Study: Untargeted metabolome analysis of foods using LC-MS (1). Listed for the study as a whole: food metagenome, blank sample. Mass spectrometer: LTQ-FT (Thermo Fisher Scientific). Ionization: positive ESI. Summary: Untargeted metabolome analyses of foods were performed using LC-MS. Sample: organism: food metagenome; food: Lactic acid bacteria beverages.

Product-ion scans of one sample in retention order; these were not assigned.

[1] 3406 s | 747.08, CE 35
strong (>30%): 501.2881 540.1834 611.3596 706.4246

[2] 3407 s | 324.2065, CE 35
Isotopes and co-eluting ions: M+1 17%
strong (>30%): 268.1678
weak (<5%): 212.1345

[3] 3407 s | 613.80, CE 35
strong (>30%): 515.2790 523.1994 556.5624

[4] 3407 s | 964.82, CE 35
strong (>30%): 549.1893 743.6494 864.0400 887.0820 934.8100 946.9856
medium (5-30%): 742.6763 786.2371 876.9468

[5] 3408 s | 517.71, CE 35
strong (>30%): 428.4617 457.2515 471.2429 473.2513 488.1782 488.9025 499.3264 508.9420
medium (5-30%): 347.7659 372.9792 389.4440 418.0115 427.4717 500.0161

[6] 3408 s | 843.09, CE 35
strong (>30%): 691.7766 748.9405 782.2468 825.1696
medium (5-30%): 341.0855 747.5554 752.6350

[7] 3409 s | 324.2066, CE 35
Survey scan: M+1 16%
strong (>30%): 268.1419
weak (<5%): 212.1177

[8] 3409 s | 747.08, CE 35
strong (>30%): 732.9319 737.6838
medium (5-30%): 343.2531 697.8666 703.8071 709.0887 711.2311 726.3837

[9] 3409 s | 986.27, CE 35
strong (>30%): 897.3591 963.5198 965.3535
medium (5-30%): 889.8422 921.9171 926.7482

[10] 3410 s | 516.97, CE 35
strong (>30%): 330.1637 359.1913 430.1447 434.2510 480.7161 498.3526 499.3591
medium (5-30%): 244.0467 261.1079 266.7255 336.1765 426.1375 458.2761 469.4860

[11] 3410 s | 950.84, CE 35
strong (>30%): 880.8124 900.5220 911.3060
medium (5-30%): 273.0231 315.3125 490.1577 715.2241 774.1804 801.4634 827.6236 875.5214 878.0034 912.6199 943.2607

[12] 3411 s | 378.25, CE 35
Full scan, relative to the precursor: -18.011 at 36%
strong (>30%): 107.1158 311.0284 329.2211 332.0853 343.0358 347.2132 360.1178 361.1231
medium (5-30%): 154.9031 307.2368 315.2397 332.8024 336.8935 341.8891

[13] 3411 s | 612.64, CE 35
strong (>30%): 291.2902 301.7964 381.2516 420.2028 475.3445 594.4637 595.3352
medium (5-30%): 389.9018 422.1285 432.0624 531.3907

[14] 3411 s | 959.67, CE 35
strong (>30%): 469.7751 890.0679 913.7507

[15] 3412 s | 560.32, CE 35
strong (>30%): 342.1221 425.0032 524.0723 529.3275 542.4822 548.5878
medium (5-30%): 199.0960 222.8834 376.3876 507.1801 510.4537 514.4428 530.4071 543.0953

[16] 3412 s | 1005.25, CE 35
strong (>30%): 806.5430 887.1981 904.2367 976.7905
medium (5-30%): 556.4790

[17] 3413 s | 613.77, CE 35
strong (>30%): 252.9683 443.2381 470.5363 479.3198 527.3486 533.1267 539.0654 561.0175 567.1885 583.4184 586.4443 590.9227 594.9930
medium (5-30%): 515.1328

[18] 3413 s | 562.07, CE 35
strong (>30%): 348.3381 472.2255 502.3922 525.8796 542.6126 543.3121 544.8644
medium (5-30%): 297.0965 381.2046 461.2007 492.1246 509.3126

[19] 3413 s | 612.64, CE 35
strong (>30%): 224.8600 401.0366 413.2935 525.2888 545.2357 574.1868 586.6868 595.2739 597.9222
medium (5-30%): 295.0038 302.0245 408.3389 559.0490

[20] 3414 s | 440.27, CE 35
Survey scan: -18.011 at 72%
strong (>30%): 251.1277 311.0774 327.0051 391.1953 405.1316 422.1378 423.3169 431.0296
medium (5-30%): 193.0468 242.8818 262.0448 340.7266 351.4323 355.1415

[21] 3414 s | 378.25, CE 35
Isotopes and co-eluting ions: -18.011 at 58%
strong (>30%): 288.9299 329.1707 359.8177 361.0518
medium (5-30%): 144.8999 228.8569 243.0432 277.2575 287.9268 293.3654 332.3117 333.9108 343.3906 347.1824

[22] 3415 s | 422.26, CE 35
strong (>30%): 369.2834 404.2651
medium (5-30%): 132.9011 222.9422 243.2789 311.2656 314.1572 341.4198 349.2224 373.2585 386.0685 386.7378 390.7438 394.4007

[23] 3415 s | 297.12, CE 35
strong (>30%): 279.2513
medium (5-30%): 206.8315 225.1361 243.0506 250.8085 260.8994 266.9749 269.3254
weak (<5%): 111.0267 166.8150 219.2140 235.9780 239.2152

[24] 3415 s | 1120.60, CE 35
strong (>30%): 1013.4180 1030.3120
medium (5-30%): 374.4113 538.8751 591.5787 871.1788 905.5648 996.3286 1054.1478 1057.0203

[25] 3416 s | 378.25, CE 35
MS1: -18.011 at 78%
strong (>30%): 179.1747 311.0634 360.2623 361.1995
medium (5-30%): 167.0822 181.1123 279.2620 315.1776 318.3308 325.1481 328.9672 333.1670 342.2793 343.1945

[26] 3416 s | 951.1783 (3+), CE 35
strong (>30%): 1982.1863 1988.5647 1994.3904
medium (5-30%): 1859.3845 1869.4948 1915.6344 1940.2025 1950.7572 1953.8772 1955.2039 1977.8578 1982.8475 1987.9313 1989.6340

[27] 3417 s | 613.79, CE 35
strong (>30%): 399.8977 515.4645 564.7104
medium (5-30%): 313.2136 360.0831 364.8581 427.4485 497.4874 525.4787 595.1740 596.8792

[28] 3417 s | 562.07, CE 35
strong (>30%): 253.1910 414.1507 495.1422 503.6138 516.4053 525.9719 527.0041 543.5577
medium (5-30%): 270.9971 338.7174 453.9051 489.9725 491.1025 521.2371

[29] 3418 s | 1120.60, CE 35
strong (>30%): 915.7194
medium (5-30%): 962.7441 978.6782

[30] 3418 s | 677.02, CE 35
strong (>30%): 394.4062 488.7547 514.5485 553.2925 587.3394 612.7009 638.1133 639.7809
medium (5-30%): 525.2833 557.8887 578.1015 580.7122 592.3555 632.3726

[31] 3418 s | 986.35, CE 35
strong (>30%): 897.6791 918.4655 920.6362 955.3290
medium (5-30%): 908.8710 921.5452

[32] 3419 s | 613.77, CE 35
strong (>30%): 426.2689 427.4903 433.4304 523.9904 537.1924 595.2656 596.3913
medium (5-30%): 438.3743 457.3560 470.6766 566.0192 569.5652 585.0239 608.1357

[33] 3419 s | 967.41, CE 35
strong (>30%): 682.1992 874.3309 898.9291 899.9731
medium (5-30%): 349.9731 625.1316 903.1503 904.6063 927.4339 953.2851

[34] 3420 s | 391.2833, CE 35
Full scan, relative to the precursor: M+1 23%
strong (>30%): 150.0994 166.9187 167.9726 279.2287 279.8921 325.2001 343.2932 356.9815 374.3351
medium (5-30%): 136.8769 147.0284 149.1054 193.1478 301.2941

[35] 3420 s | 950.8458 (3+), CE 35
strong (>30%): 1904.9110 1943.5852 1969.7625 1973.1542 1975.4148 1980.9720 1989.4327
medium (5-30%): 1845.6534 1923.9094 1956.7872 1976.1354 1978.2638 1986.1173 1991.4128

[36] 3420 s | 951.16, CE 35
strong (>30%): 849.5261 865.7598 897.2675 900.5572 901.1686
medium (5-30%): 517.9193 761.5956 861.5156 892.6097 913.4184 932.5967 933.5425

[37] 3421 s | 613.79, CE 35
strong (>30%): 489.5666 567.0314
medium (5-30%): 327.2529 387.7379 395.4467 397.1736 431.3247 458.3039 514.6015 551.3840 555.3740 577.4266 578.4048 596.4935

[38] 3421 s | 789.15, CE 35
strong (>30%): 280.9717 286.7275 575.3250 631.1170 646.5740 709.1719 731.3793
medium (5-30%): 323.8686 364.7157 392.2874 532.2035 605.6042 770.9836

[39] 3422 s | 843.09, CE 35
strong (>30%): 432.3564 593.1212 795.2176
medium (5-30%): 721.3727 812.6644

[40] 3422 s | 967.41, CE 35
strong (>30%): 540.0508 606.4875 687.0594 825.9640 874.0981 890.6325 909.7186 930.2828 931.5886 949.1411
medium (5-30%): 625.4465 804.0585 817.5588

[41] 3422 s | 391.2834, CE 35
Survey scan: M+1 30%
strong (>30%): 149.0012 168.0814 280.1977 343.1768 357.1796 374.3593 375.1237
medium (5-30%): 121.1453 150.0526 167.0457 208.9850 279.0374 339.2437 373.0749

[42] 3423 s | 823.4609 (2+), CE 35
strong (>30%): 607.2831 1039.5518
medium (5-30%): 508.4929 648.0569 723.8676 757.2120 758.1432 778.7385 806.0601 908.3176 926.2940 943.6513 1040.9053 1138.7856

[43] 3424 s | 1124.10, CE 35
strong (>30%): 1041.5197 1073.0012
medium (5-30%): 611.0426 1081.1304

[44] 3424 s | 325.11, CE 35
strong (>30%): 268.2017 269.2591 307.0463
medium (5-30%): 212.0980 270.9018 289.2577
weak (<5%): 174.8360 223.0664 255.1548 302.0212 305.1530

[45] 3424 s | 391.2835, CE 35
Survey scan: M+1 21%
strong (>30%): 141.1325 149.0343 150.0944 166.9465 261.7262 279.2519 280.1791 325.3941 343.2466 343.8665 356.8470 374.3459 375.1564
medium (5-30%): 329.3838

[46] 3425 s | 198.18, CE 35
strong (>30%): 97.0629 121.0976 180.0875
medium (5-30%): 80.9696 83.0303 94.9326 100.0652 106.9674 110.9887 114.0556 128.1438 135.0274 156.9338 181.0901

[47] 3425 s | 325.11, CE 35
strong (>30%): 268.1153 269.2397
medium (5-30%): 212.1193 307.0963
weak (<5%): 281.0890 288.8574

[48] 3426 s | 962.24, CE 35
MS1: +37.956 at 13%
strong (>30%): 549.1787 838.2812 853.2610 853.9866 875.5307 880.5727
medium (5-30%): 624.1069 662.8562 773.2414 787.2746 790.3222 844.9312 866.4692 940.4476

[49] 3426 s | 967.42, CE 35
strong (>30%): 910.5340 927.8018 942.4836
medium (5-30%): 545.5529 674.6860 817.0314 898.9312 947.5916

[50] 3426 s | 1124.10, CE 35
strong (>30%): 602.5161 1079.5320
medium (5-30%): 894.0618

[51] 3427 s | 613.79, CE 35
strong (>30%): 400.4489 427.3378 464.4415 552.7161 582.6876 595.6038
medium (5-30%): 381.0985 441.6902 496.2279 499.1639 529.7239 569.2206 573.4634 596.6354

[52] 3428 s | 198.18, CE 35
strong (>30%): 82.9693 97.0473 111.0237 121.0557 170.1781 180.1111
medium (5-30%): 80.9800 95.0170 107.0867 114.0053 124.1676 151.9283 163.0480 180.8818

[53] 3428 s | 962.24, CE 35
strong (>30%): 793.6826 799.1761 839.4028 880.4158 881.0732 918.8803 922.5739 927.3533
medium (5-30%): 595.7345 711.8342 742.3183 832.0325 872.3450 933.9971

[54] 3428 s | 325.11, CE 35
strong (>30%): 268.1311
medium (5-30%): 269.1589
weak (<5%): 212.1656 307.2624

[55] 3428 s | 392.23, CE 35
strong (>30%): 149.0595 150.0315 167.0930 177.0083 261.3127 279.2828 280.1573 343.1770 357.0691 374.1970
medium (5-30%): 142.9483 350.9904 373.2233 383.0587

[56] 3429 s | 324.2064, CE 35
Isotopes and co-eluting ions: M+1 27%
strong (>30%): 268.2285
weak (<5%): 212.1247

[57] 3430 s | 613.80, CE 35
strong (>30%): 316.1567 356.4233 409.2862 415.4048 511.8860 514.8316 516.9632 567.1456 595.3898
medium (5-30%): 264.9046 341.3942 443.3508 470.1141 493.3115

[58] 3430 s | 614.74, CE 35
strong (>30%): 353.4062 369.3188 440.0144 469.2632 494.1576 500.2756 559.3289 566.2667 578.8597 591.6343 595.8374 597.5862
medium (5-30%): 442.3938 525.2815

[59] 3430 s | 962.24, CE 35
strong (>30%): 731.4273 826.3903 894.8564 922.2167 933.6999 943.8295
medium (5-30%): 627.3375 836.3625 900.5641

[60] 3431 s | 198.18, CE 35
strong (>30%): 69.0042 82.9983 94.9838 96.9609 106.9690 114.0427 121.0795 180.1115
medium (5-30%): 81.0430 86.0753 93.1225 100.0034 111.0500 135.0798
